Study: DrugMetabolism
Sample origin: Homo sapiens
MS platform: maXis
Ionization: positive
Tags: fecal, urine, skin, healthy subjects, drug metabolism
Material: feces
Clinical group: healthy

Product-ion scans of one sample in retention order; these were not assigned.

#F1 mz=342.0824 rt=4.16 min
strong (>30%): 105.0276 149.0553 283.0261
medium (5-30%): 106.0354 150.0575 163.0716 212.9853 239.0007 265.0107 281.0291 284.0278 340.1103 342.0818

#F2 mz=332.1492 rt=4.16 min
strong (>30%): 149.0563
medium (5-30%): 105.0288 150.0591

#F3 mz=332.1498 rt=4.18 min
strong (>30%): 149.0563
medium (5-30%): 105.0275 150.0599

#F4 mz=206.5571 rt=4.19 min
strong (>30%): 105.0279 195.0487
medium (5-30%): 77.0321 128.9650 148.9404 160.9795 162.9953 178.9967 179.1407 197.0123 200.9846 204.0549
weak (<5%): 81.0293 182.9653

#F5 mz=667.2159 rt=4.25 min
strong (>30%): 337.1046
medium (5-30%): 338.1068 339.0972 353.1003
weak (<5%): 233.0736 316.1940 354.0989 665.4383

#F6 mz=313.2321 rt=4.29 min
strong (>30%): 149.0573 293.2113
medium (5-30%): 81.0657 126.1039 127.1074 141.1216 150.0829 163.0711 167.0987 168.0780 241.1905 246.0855 262.2102 266.2423 274.1504 279.2519 291.6781 297.2376 297.9751 303.1495 311.2219 313.2342
weak (<5%): 93.0659 142.0858 209.0444 295.2221 311.2648

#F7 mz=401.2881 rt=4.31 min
strong (>30%): 401.2856
medium (5-30%): 111.1148 135.9626 187.0371 197.0448 257.1146 265.1901 292.9175 307.1150 317.2484 320.7511 325.9917 327.0941 331.1841 343.1689 367.9966 371.2105 376.7484 378.9422 383.2971 399.1842 399.2456 399.2992
weak (<5%): 163.0647 251.2514 277.0789 297.2177 341.2841 365.3122 371.0839 375.3792 379.9941 384.3383

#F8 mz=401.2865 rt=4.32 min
strong (>30%): 401.2892
weak (<5%): 95.0808 133.9576 177.0929 178.0955 183.0944 189.0009 213.1083 265.9178 296.2995 307.1533 327.0024 345.1461 347.2095 347.7438 361.2062 367.3199 376.0189 377.9929 378.9899 383.3328 383.3631 384.3320 389.2200 399.0715 399.1694 399.2960

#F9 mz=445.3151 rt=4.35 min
strong (>30%): 445.3154
medium (5-30%): 443.3383
weak (<5%): 95.0782 107.0811 165.0898 203.1736 231.1304 294.9635 300.1996 311.2617 318.9336 323.0479 331.0697 337.1039 348.2523 349.1149 357.2820 383.0960 385.0782 407.0691 415.7146 424.3317 425.3134 425.3389 442.2043 443.2930 443.7196

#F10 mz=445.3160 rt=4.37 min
strong (>30%): 445.3149
medium (5-30%): 423.1696
weak (<5%): 93.0608 134.0982 147.1122 149.0900 165.0880 167.0675 189.1232 195.1762 228.0606 251.1208 255.1221 317.1188 326.0340 333.2804 343.7103 365.0254 367.1190 367.3292 369.1438 385.3731 387.1557 389.0038 389.1656 392.9438 400.2156 406.1674 411.3681 414.3789 425.2577 425.3476 428.3553 443.0722 443.2803 443.3337

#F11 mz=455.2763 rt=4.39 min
strong (>30%): 155.0077 173.0198 229.0475 455.2789
medium (5-30%): 83.0798 97.0972 98.9774 109.0977 111.1123 156.0101 257.1906 265.2484 283.2636 381.2382 387.2540 453.2947
weak (<5%): 153.1603 258.1940 313.2693 435.3468

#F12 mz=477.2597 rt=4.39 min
strong (>30%): 477.2574
medium (5-30%): 107.0799 149.0932 165.0845 166.0951 173.0955 176.9885 192.1835 194.9972 245.1354 251.0280 252.0452 308.2912 311.2610 314.9029 315.2297 316.1839 322.1493 325.0901 331.2246 361.2384 369.3303 371.3018 405.1806 417.2494 420.9785 421.0880 425.3562 429.2047 437.2055 442.2932 442.3793 447.1901 459.2432 463.9127 475.3567

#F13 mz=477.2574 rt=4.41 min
strong (>30%): 477.2564
medium (5-30%): 99.0374 154.0622 162.1401 164.1495 176.9910 195.0006 210.0567 213.1039 219.1461 219.2112 251.0050 251.0373 267.0538 327.1071 355.2931 373.0063 386.2163 406.1888 417.2187 421.0280 423.1685 428.1856 435.2830 439.3538 445.2682 449.7480 475.2717
weak (<5%): 165.0797 191.1758 235.0265 271.1586 315.2561 393.3553 401.7696 431.3770

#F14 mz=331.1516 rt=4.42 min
strong (>30%): 149.0546 331.1488
weak (<5%): 105.0271 132.9809 177.0846 201.1643 223.1258 239.1857 255.0553 258.8713 271.2303 282.1502 282.9937 284.0705 290.1080 290.1881 296.2886 304.9413 306.0854 308.1662 308.8952 310.9107 319.1071 329.0580 329.1996

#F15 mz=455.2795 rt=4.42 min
strong (>30%): 155.0076 229.0441 453.2928 455.2778
medium (5-30%): 83.0799 97.0889 98.9792 99.9798 137.1323 147.1138 151.1493 157.0103 161.1289 173.0174 189.1624 201.1584 203.1753 207.2085 225.2167 230.0501 246.2243 259.2013 265.2544 267.1757 275.2502 283.2626 310.1574 337.1039 353.2767 366.2584 386.1880 393.1564 393.2941 423.3605 435.1181 450.1714

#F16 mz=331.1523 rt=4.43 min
strong (>30%): 149.0579 331.1494
medium (5-30%): 77.0000 149.1328 205.0205 213.0860 218.8637 233.0297 235.2712 253.0197 269.1334 288.1591 293.1818 297.2456 306.1199 308.1841 310.6862 329.2564 329.3177

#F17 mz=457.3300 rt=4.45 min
strong (>30%): 155.0070 229.0451 457.3320
medium (5-30%): 95.0792 97.0543 98.9802 111.0781 149.0551 173.0208 176.9968 191.1006 193.1554 199.1408 201.1526 203.1761 205.1567 207.2130 209.1510 226.2211 235.1727 243.1406 247.1706 254.0639 265.1421 283.2469 284.2737 309.1351 317.2103 381.2895 409.3440 411.3337 412.2368 417.0913 417.2364 421.3064 455.2782

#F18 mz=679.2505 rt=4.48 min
strong (>30%): 337.1047 365.1357
medium (5-30%): 338.1067 366.1371

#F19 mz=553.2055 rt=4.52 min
strong (>30%): 553.2053
medium (5-30%): 551.3273 551.6564
weak (<5%): 89.0626 133.0809 144.0754 166.0830 175.0825 199.1003 291.2271 301.0764 308.1900 333.0952 365.1417 366.1453 382.8730 388.3101 392.2826 399.2397 406.7627 442.5402 451.2362 461.3405 471.7508 472.2888 495.3641 496.3458 509.9245 512.0535 529.8071 536.3660 537.3444 550.3716 551.5797

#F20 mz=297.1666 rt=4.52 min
strong (>30%): 297.1657
medium (5-30%): 91.0492 93.0651 145.9815 160.9884 162.1503 163.0746 164.9843 168.1423 178.9975 180.1528 193.1203 197.1626 203.1807 209.9658 213.0615 255.1300 261.1481 268.0794 274.0418 277.2188 278.7740 279.0872 279.1666 282.2720 295.2141
weak (<5%): 179.1414 198.0139 203.0140 215.0174 217.1470 255.1033

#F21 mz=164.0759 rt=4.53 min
strong (>30%): 105.0282 164.0750
medium (5-30%): 106.0334

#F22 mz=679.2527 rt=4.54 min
strong (>30%): 337.1042 365.1358
medium (5-30%): 335.2156 338.1075 366.1394
weak (<5%): 367.1424

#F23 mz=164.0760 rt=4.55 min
strong (>30%): 105.0287 164.0768
medium (5-30%): 106.0318

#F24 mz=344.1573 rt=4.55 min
strong (>30%): 163.0725
medium (5-30%): 105.0285 164.0761

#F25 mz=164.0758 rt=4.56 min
strong (>30%): 105.0283
medium (5-30%): 106.0306 164.0770

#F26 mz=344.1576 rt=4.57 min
strong (>30%): 163.0725
medium (5-30%): 105.0281 164.0763

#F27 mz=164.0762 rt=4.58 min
strong (>30%): 105.0280
medium (5-30%): 106.0343 164.0767

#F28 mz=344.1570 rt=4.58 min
strong (>30%): 163.0726
medium (5-30%): 105.0283 164.0760

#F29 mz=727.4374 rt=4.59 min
strong (>30%): 727.4340
medium (5-30%): 133.0815 724.9592 725.4578
weak (<5%): 89.0533 117.0840 131.0666 144.0732 155.0956 166.0872 168.1053 175.0930 177.1118 188.1053 190.1164 199.1221 221.1365 232.1301 243.1526 247.2093 265.1606 291.2323 311.1985 333.2121 335.2539 365.1458 377.2402 381.1112 382.1143 435.0887 441.2592 694.9399 716.4501 716.9504 724.4213 725.2502

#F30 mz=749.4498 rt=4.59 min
strong (>30%): 749.4476
medium (5-30%): 133.0833 746.9675 747.4713
weak (<5%): 87.0392 89.0537 131.0657 144.0708 147.0760 165.0887 166.0895 177.1096 178.1144 188.1019 191.1083 209.1143 221.1369 222.1316 243.1322 243.1572 247.2055 254.1458 265.1640 276.1559 291.2292 365.1401 407.2041 451.2285 495.2669 706.3969 716.4215 716.9407 725.2839 738.4653 738.9595 746.4383
